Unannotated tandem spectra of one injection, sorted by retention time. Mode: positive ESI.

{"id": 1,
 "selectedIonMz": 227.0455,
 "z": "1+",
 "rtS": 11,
 "peaks": [[84.960, 39], [90.977, 9], [98.986, 17], [101.986, 9], [102.970, 7], [113.964, 8], [116.997, 12], [128.951, 8], [144.992, 39], [146.962, 7], [163.003, 100], [163.940, 29], [163.965, 8], [181.013, 13], [181.951, 14], [186.018, 13], [186.956, 12]]}

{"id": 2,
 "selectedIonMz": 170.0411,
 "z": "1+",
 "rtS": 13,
 "peaks": [[82.014, 5], [100.024, 14], [105.003, 5], [110.009, 15], [119.030, 4], [128.019, 100], [129.020, 19], [130.017, 22], [146.030, 17], [147.024, 10], [148.027, 6], [151.035, 10]]}

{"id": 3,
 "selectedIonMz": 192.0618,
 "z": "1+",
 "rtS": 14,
 "peaks": [[82.014, 6], [100.024, 9], [110.009, 26], [128.019, 100], [129.020, 16], [146.030, 12], [151.035, 9]]}

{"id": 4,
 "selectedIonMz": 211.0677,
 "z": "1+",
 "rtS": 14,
 "peaks": [[119.030, 10], [129.014, 13], [147.025, 100], [148.026, 16], [165.036, 20], [170.041, 11]]}

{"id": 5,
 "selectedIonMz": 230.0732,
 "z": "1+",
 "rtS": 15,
 "peaks": [[112.896, 4], [119.030, 9], [129.014, 14], [147.025, 100], [148.026, 16], [161.052, 28], [162.053, 4], [165.036, 21], [170.041, 9], [179.063, 13], [189.047, 49], [190.048, 9]]}

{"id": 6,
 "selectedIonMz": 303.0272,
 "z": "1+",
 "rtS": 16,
 "peaks": [[80.948, 29], [96.922, 14], [98.919, 16], [112.896, 100], [114.893, 31], [119.925, 10], [185.960, 16], [190.990, 9], [203.015, 5], [218.984, 52], [219.985, 15], [233.011, 35], [234.012, 11], [234.963, 28], [242.996, 14], [261.006, 74], [262.007, 24], [284.021, 9]]}

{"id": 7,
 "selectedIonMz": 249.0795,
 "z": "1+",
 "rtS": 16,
 "peaks": [[112.896, 7], [119.030, 7], [129.014, 17], [136.048, 52], [143.041, 5], [147.025, 100], [148.026, 15], [161.052, 30], [162.053, 5], [165.036, 17], [170.041, 7], [179.063, 12], [189.047, 74], [190.048, 14], [207.057, 5]]}

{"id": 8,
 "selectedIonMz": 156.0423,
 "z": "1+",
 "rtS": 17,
 "peaks": [[96.922, 15], [114.066, 100], [115.070, 6], [156.042, 23]]}

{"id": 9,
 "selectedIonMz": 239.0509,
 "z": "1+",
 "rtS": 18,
 "peaks": [[80.948, 8], [83.022, 23], [112.896, 7], [114.066, 7], [126.103, 8], [136.996, 17], [143.041, 16], [155.007, 13], [161.052, 100], [162.053, 16], [179.018, 61], [179.063, 44], [180.019, 10], [180.063, 8], [184.068, 8], [197.029, 63], [198.030, 12], [220.045, 12]]}

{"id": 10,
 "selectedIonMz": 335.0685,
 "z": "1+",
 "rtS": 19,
 "peaks": [[119.030, 24], [145.046, 15], [159.062, 57], [161.041, 36], [169.046, 17], [177.072, 23], [187.057, 100], [188.058, 21], [189.036, 35], [203.051, 39], [205.067, 15], [213.036, 20], [229.031, 16], [231.046, 57], [249.057, 14], [275.036, 83], [276.037, 22], [293.046, 53]]}

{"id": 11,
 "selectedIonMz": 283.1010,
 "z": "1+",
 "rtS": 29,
 "peaks": [[150.078, 7], [151.062, 100], [152.066, 7]]}

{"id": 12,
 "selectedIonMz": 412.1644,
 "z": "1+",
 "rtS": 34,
 "peaks": [[97.029, 4], [122.071, 100], [123.075, 5], [136.062, 22], [254.101, 5], [283.123, 6], [412.165, 81]]}

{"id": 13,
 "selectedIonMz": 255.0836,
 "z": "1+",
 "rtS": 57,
 "peaks": [[61.040, 7], [89.060, 8], [91.021, 21], [112.051, 100], [117.031, 5], [121.029, 7], [122.027, 19], [133.086, 4], [146.027, 16], [151.086, 4], [167.117, 7], [195.112, 4], [214.088, 14], [223.998, 4], [236.090, 4], [238.106, 4], [255.084, 67]]}

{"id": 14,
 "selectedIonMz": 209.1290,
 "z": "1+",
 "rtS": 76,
 "peaks": [[61.040, 5], [84.081, 4], [84.960, 99], [102.970, 14], [105.034, 10], [111.092, 25], [125.986, 24], [143.997, 36], [158.988, 5], [167.082, 4], [186.983, 9], [209.128, 100]]}

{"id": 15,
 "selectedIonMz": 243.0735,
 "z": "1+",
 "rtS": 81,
 "peaks": [[105.034, 15], [106.037, 7], [107.039, 5], [149.023, 6], [182.070, 4], [202.047, 100], [203.051, 12]]}

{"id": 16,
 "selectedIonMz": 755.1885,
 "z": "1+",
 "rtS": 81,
 "peaks": [[192.033, 14], [210.044, 31], [218.011, 4], [228.054, 5], [236.023, 42], [254.033, 44], [327.101, 20], [353.078, 5], [397.071, 100], [398.075, 18], [415.081, 33], [416.086, 6], [438.097, 10]]}

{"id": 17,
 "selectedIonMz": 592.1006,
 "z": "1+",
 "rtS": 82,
 "peaks": [[105.034, 15], [118.065, 45], [208.006, 17], [310.040, 8], [325.063, 100], [326.066, 20], [328.049, 18], [340.050, 9], [343.074, 15], [413.044, 13]]}

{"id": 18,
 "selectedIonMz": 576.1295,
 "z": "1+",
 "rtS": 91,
 "peaks": [[105.034, 7], [192.033, 40], [210.044, 67], [228.055, 11], [233.059, 7], [236.023, 75], [254.033, 94], [255.037, 9], [259.039, 11], [277.049, 7], [327.101, 34], [328.104, 7], [353.082, 7], [397.071, 100], [398.074, 23], [415.082, 32], [416.084, 6], [438.097, 14]]}

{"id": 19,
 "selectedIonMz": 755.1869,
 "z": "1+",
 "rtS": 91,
 "peaks": [[192.033, 21], [210.044, 42], [236.023, 53], [254.033, 57], [255.038, 7], [259.040, 7], [327.102, 25], [353.081, 6], [397.071, 100], [398.076, 18], [415.081, 34], [438.097, 14]]}

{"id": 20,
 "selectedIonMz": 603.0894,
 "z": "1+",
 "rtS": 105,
 "peaks": [[162.055, 16], [184.037, 100], [185.041, 15], [216.063, 58], [217.067, 9], [338.087, 5], [360.069, 28], [411.112, 6]]}

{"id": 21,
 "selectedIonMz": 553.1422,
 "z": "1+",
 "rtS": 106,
 "peaks": [[184.037, 100], [185.040, 12], [360.070, 16]]}

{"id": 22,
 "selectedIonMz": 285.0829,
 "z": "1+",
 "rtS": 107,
 "peaks": [[84.081, 7], [163.063, 6], [164.071, 100], [165.074, 13], [172.097, 4], [179.117, 10], [197.068, 4], [197.129, 32], [239.139, 16], [244.027, 86], [245.030, 11], [285.084, 43]]}

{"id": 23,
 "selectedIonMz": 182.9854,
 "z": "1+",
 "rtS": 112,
 "peaks": [[61.040, 100], [81.070, 4], [113.964, 5], [122.060, 4], [123.080, 10], [139.052, 10]]}

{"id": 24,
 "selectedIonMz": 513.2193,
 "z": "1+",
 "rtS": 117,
 "peaks": [[129.029, 14], [157.061, 7], [164.071, 49], [204.044, 5], [211.108, 63], [212.111, 6], [239.103, 100], [240.107, 7], [257.114, 18], [279.089, 6], [340.103, 9], [341.106, 5]]}

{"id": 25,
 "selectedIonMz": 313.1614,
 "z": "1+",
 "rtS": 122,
 "peaks": [[61.040, 1], [83.061, 2], [120.044, 1], [140.070, 1], [213.064, 1], [224.176, 2], [238.963, 1], [266.187, 1], [272.186, 1], [273.085, 10], [277.145, 1], [295.150, 5], [313.162, 100]]}

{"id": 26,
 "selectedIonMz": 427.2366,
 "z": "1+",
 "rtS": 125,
 "peaks": [[225.110, 100], [226.114, 11], [251.162, 84], [252.165, 19]]}

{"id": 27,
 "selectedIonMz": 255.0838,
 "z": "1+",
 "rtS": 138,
 "peaks": [[81.070, 4], [85.065, 5], [90.037, 7], [113.060, 7], [120.044, 100], [121.048, 9], [125.023, 14], [131.049, 7], [135.080, 23], [163.075, 7], [177.164, 6], [191.070, 76], [192.073, 11], [209.081, 9], [219.066, 8], [219.138, 4], [237.076, 16], [238.107, 5]]}

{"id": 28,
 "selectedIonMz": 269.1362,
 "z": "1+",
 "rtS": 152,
 "peaks": [[95.086, 3], [133.101, 3], [149.096, 6], [191.107, 4], [228.063, 78], [229.067, 12], [232.133, 16], [233.117, 8], [250.142, 16], [251.091, 3], [251.128, 9], [252.159, 3], [269.135, 100]]}

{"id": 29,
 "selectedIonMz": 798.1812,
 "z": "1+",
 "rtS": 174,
 "peaks": [[68.973, 7], [74.881, 8], [91.054, 10], [92.035, 6], [142.018, 67], [160.028, 77], [165.033, 9], [183.043, 29], [248.041, 100], [266.053, 68], [289.068, 51], [290.070, 7], [310.041, 15], [333.057, 11], [340.860, 7], [545.109, 71], [546.105, 10], [638.933, 8]]}

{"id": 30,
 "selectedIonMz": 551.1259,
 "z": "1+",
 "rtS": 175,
 "peaks": [[91.054, 15], [169.006, 5], [170.060, 17], [297.167, 70], [298.048, 100], [298.170, 14], [299.051, 6], [299.128, 7]]}

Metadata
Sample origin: Rattus norvegicus
Mass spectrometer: Q Exactive
Preparation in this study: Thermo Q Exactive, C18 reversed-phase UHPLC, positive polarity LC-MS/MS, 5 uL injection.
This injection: material: urine; method: C18 RP-UHPLC, Q Exactive, positive mode
